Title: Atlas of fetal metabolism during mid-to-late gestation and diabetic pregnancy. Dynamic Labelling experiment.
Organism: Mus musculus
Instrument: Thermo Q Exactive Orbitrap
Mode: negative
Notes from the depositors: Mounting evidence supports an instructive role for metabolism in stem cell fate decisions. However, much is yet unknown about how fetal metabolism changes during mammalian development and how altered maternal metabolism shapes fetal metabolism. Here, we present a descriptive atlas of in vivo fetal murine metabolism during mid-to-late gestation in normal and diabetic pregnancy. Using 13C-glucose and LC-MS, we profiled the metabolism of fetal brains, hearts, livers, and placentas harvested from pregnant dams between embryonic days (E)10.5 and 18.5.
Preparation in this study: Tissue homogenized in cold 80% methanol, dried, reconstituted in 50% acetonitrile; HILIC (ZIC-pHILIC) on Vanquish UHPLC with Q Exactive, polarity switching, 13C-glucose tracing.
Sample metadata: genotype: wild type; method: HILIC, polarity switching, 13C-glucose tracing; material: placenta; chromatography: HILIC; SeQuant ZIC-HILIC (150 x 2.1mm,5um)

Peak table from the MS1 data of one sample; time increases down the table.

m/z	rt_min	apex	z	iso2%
438.824	14.23	9.5e3	-	-
422.842	14.23	8.6e3	-	-
393.956	14.29	2.6e4	-	-
209.090	14.29	2.5e4	-	-
460.846	14.29	2.4e4	-	-
255.918	14.29	1.8e4	-	-
316.882	14.29	1.7e4	-	-
329.895	14.29	1.3e4	-	-
222.926	14.29	1.2e4	-	-
98.951	14.29	9.2e3	-	-
262.144	14.29	8.5e3	-	-
476.818	14.34	2.9e4	-	-
520.809	14.34	1.9e4	-	-
236.124	14.34	1.8e4	-	-
369.887	14.34	1.1e4	-	-
338.864	14.34	8.9e3	-	-
254.918	14.40	1.4e5	-	-
154.958	14.40	1.3e5	-	-
336.867	14.40	8.6e4	-	-
321.011	14.40	3.9e4	-	-
360.887	14.40	3.2e4	-	-
220.886	14.40	1.6e4	-	-
240.889	14.40	1.5e4	-	-
569.936	14.40	1.1e4	-	-
146.986	14.40	9.6e3	-	-
270.893	14.40	9.2e3	-	-
117.054	14.40	9.1e3	-	-
376.859	14.46	8.0e4	-	-
260.928	14.46	3.2e4	-	-
272.018	14.46	2.9e4	-	-
437.826	14.46	1.5e4	-	-
442.832	14.46	1.5e4	-	-
256.914	14.46	1.4e4	-	-
536.784	14.46	1.1e4	-	-
354.877	14.51	6.6e4	-	-
194.951	14.51	6.2e4	-	-
166.046	14.51	1.8e4	-	-
260.879	14.51	1.4e4	-	-
206.910	14.51	1.2e4	-	-
280.882	14.51	9.7e3	-	-
